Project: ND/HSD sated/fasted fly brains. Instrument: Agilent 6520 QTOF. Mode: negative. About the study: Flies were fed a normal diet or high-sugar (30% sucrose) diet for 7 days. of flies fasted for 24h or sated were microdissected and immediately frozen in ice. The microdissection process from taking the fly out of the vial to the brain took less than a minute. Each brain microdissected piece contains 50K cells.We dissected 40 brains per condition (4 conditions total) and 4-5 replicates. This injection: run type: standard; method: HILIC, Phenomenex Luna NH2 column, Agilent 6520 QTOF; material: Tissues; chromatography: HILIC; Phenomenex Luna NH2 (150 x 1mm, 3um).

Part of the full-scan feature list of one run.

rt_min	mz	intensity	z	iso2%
33.90	534.807	8.5e2	-	-
33.90	398.862	5.5e2	-	-
33.90	371.865	5.5e2	-	-
33.90	476.837	5.1e2	-	-
33.91	165.021	6.0e2	-	-
33.93	1003.925	4.9e2	-	-
33.96	330.988	5.2e2	-	-
33.98	1031.980	9.1e2	-	-
34.00	156.948	1.2e3	-	-
34.00	186.973	1.2e3	-	-
34.00	214.914	9.6e2	-	-
34.00	227.203	6.1e2	-	-
34.00	275.107	6.0e2	-	-
34.00	395.867	5.9e2	-	-
34.00	968.999	5.1e2	-	-
34.00	606.001	5.0e2	-	-
34.01	199.171	8.0e2	-	-
34.01	209.069	7.1e2	-	-
34.01	706.993	6.8e2	-	-
34.03	253.020	1.1e3	-	-
34.03	209.934	9.0e2	-	-
34.03	397.864	7.8e2	-	-
34.03	325.016	5.8e2	-	-
34.05	293.178	5.1e2	-	-
34.06	152.932	7.8e2	-	-
34.06	138.936	4.9e2	-	-
34.06	175.163	4.9e2	-	-
34.08	534.804	7.1e2	-	-
34.10	1042.034	6.7e2	-	-
34.10	272.880	5.0e2	-	-
34.11	138.019	5.6e2	-	-
34.11	173.078	5.4e2	-	-
34.13	337.898	8.7e2	-	-
34.13	338.895	6.1e2	-	-
34.15	212.915	6.7e2	-	-
34.15	490.803	5.9e2	-	-
34.16	233.041	7.7e2	-	-
34.16	174.058	6.9e2	-	-
34.16	135.973	5.0e2	-	-
34.18	430.834	8.7e2	-	-
34.20	325.019	7.9e2	-	-
34.23	881.020	6.1e2	-	-
34.23	225.082	5.2e2	-	-
34.23	327.013	4.9e2	-	-
34.25	958.972	1.1e3	-	-
34.25	435.081	8.5e2	-	-
34.25	256.237	6.6e2	-	-
34.25	289.908	6.6e2	-	-
34.25	272.884	5.4e2	-	-
34.26	412.826	9.7e2	-	-
34.26	294.889	8.7e2	-	-
34.26	312.987	5.6e2	-	-
34.28	261.057	8.2e2	-	-
34.28	351.095	6.6e2	-	-
34.30	312.903	8.5e2	-	-
34.31	185.152	5.0e2	-	-
34.33	312.982	5.9e2	-	-
34.35	121.028	7.9e2	-	-
34.35	330.988	5.1e2	-	-
34.38	194.905	9.9e2	-	-
34.38	311.900	6.4e2	-	-
34.38	227.198	5.2e2	-	-
34.40	338.897	7.2e2	-	-
34.43	969.004	6.9e2	-	-
34.45	294.886	8.1e2	-	-
34.45	233.044	6.7e2	-	-
34.46	339.033	7.0e2	-	-
34.46	371.866	6.3e2	-	-
34.46	312.986	6.0e2	-	-
34.51	366.887	1.0e3	-	-
34.51	199.170	8.5e2	-	-
34.51	442.870	4.9e2	-	-
34.53	263.042	8.7e2	-	-
34.53	212.913	7.8e2	-	-
34.53	476.841	6.1e2	-	-
34.53	174.059	5.7e2	-	-
34.53	110.976	5.6e2	-	-
34.55	214.914	8.8e2	-	-
34.55	256.233	7.2e2	-	-
34.56	211.928	5.5e2	-	-
34.58	294.890	9.5e2	-	-
34.60	605.997	6.4e2	-	-
34.60	827.987	4.9e2	-	-
34.61	274.880	1.1e3	-	-
34.61	199.167	7.2e2	-	-
34.61	490.799	5.8e2	-	-
34.63	253.021	9.5e2	-	-
34.63	366.882	8.2e2	-	-
34.63	152.931	6.0e2	-	-
34.65	325.018	7.0e2	-	-
34.65	417.075	6.4e2	-	-
34.70	139.006	8.0e2	-	-
34.71	193.052	1.1e3	-	-
34.71	351.095	5.2e2	-	-
34.73	274.882	8.1e2	-	-
34.73	94.981	5.0e2	-	-
34.75	196.901	6.2e2	-	-
34.75	233.042	5.2e2	-	-
34.76	186.974	9.7e2	-	-
34.76	335.899	7.5e2	-	-
34.76	338.899	5.4e2	-	-
34.76	196.995	5.3e2	-	-
34.76	365.888	4.9e2	-	-
34.78	940.001	5.2e2	-	-
34.80	354.856	5.6e2	-	-
34.83	141.016	6.1e2	-	-
34.85	168.964	7.2e2	-	-
34.85	794.008	6.1e2	-	-
34.85	275.106	5.8e2	-	-
34.86	1031.974	7.9e2	-	-
34.86	706.997	5.8e2	-	-
34.88	412.826	7.4e2	-	-
34.88	311.904	6.2e2	-	-
34.88	855.982	5.0e2	-	-
34.90	196.903	8.2e2	-	-
34.90	195.035	5.9e2	-	-
34.93	214.913	8.0e2	-	-
34.93	263.042	5.9e2	-	-
34.93	271.082	5.5e2	-	-
34.96	274.880	8.0e2	-	-
34.96	129.092	7.8e2	-	-
34.98	312.901	7.7e2	-	-
35.00	150.938	9.1e2	-	-
35.01	205.158	5.0e2	-	-
35.03	337.901	5.9e2	-	-
35.03	1062.016	5.6e2	-	-
35.05	256.234	7.0e2	-	-
35.08	135.970	8.2e2	-	-
35.11	312.983	5.6e2	-	-
35.13	289.907	6.1e2	-	-
35.13	397.865	6.0e2	-	-
35.13	709.942	5.5e2	-	-
35.15	285.048	1.1e3	-	-
35.16	194.906	1.1e3	-	-
35.16	430.834	7.5e2	-	-
35.18	417.076	8.5e2	-	-
35.18	114.926	6.5e2	-	-
35.18	174.058	5.2e2	-	-
35.18	998.019	4.9e2	-	-
35.20	294.892	7.2e2	-	-
35.21	994.033	4.9e2	-	-
35.23	209.931	7.5e2	-	-
35.23	311.903	5.6e2	-	-
35.26	325.020	7.7e2	-	-
35.26	209.935	7.1e2	-	-
35.26	365.892	5.4e2	-	-
35.30	150.934	1.1e3	-	-
35.30	152.930	7.2e2	-	-
35.30	263.040	5.1e2	-	-
35.30	338.896	4.9e2	-	-
35.31	287.911	1.2e3	-	-
35.31	212.912	8.4e2	-	-
35.31	173.076	5.7e2	-	-
35.33	412.820	9.2e2	-	-
35.33	390.814	5.7e2	-	-
35.33	233.044	5.7e2	-	-
35.33	312.982	5.2e2	-	-
35.35	366.884	8.1e2	-	-
35.35	351.099	5.0e2	-	-
35.36	284.268	5.3e2	-	-
35.36	475.839	5.2e2	-	-
35.40	339.031	5.6e2	-	-
35.41	335.901	9.4e2	-	-
35.43	209.933	8.5e2	-	-
35.43	338.895	5.1e2	-	-
35.45	330.988	4.9e2	-	-
35.46	261.059	8.3e2	-	-
35.46	388.814	4.9e2	-	-
35.48	272.881	6.9e2	-	-
35.48	281.248	5.9e2	-	-
35.50	195.037	4.9e2	-	-
35.51	150.935	7.0e2	-	-
35.51	327.012	4.9e2	-	-
35.53	212.915	6.1e2	-	-
35.53	168.963	5.0e2	-	-
35.56	192.072	5.4e2	-	-
35.56	241.213	5.4e2	-	-
35.58	186.972	1.1e3	-	-
35.58	337.897	8.7e2	-	-
35.58	534.811	6.0e2	-	-
35.58	414.869	5.3e2	-	-
35.60	214.912	1.2e3	-	-
35.60	121.029	1.0e3	-	-
35.60	435.081	9.9e2	-	-
35.60	196.904	8.4e2	-	-
35.60	442.862	5.4e2	-	-
35.60	1031.013	5.2e2	-	-
35.60	908.054	5.1e2	-	-
35.60	780.031	5.0e2	-	-
35.61	312.983	7.5e2	-	-
35.63	139.007	8.0e2	-	-
35.63	112.985	7.3e2	-	-
35.63	412.825	6.8e2	-	-
35.63	233.041	6.7e2	-	-
35.63	311.903	6.4e2	-	-
35.63	371.867	5.1e2	-	-
35.63	280.990	4.9e2	-	-
35.65	152.931	8.3e2	-	-
35.65	241.219	6.5e2	-	-
35.65	490.799	5.6e2	-	-
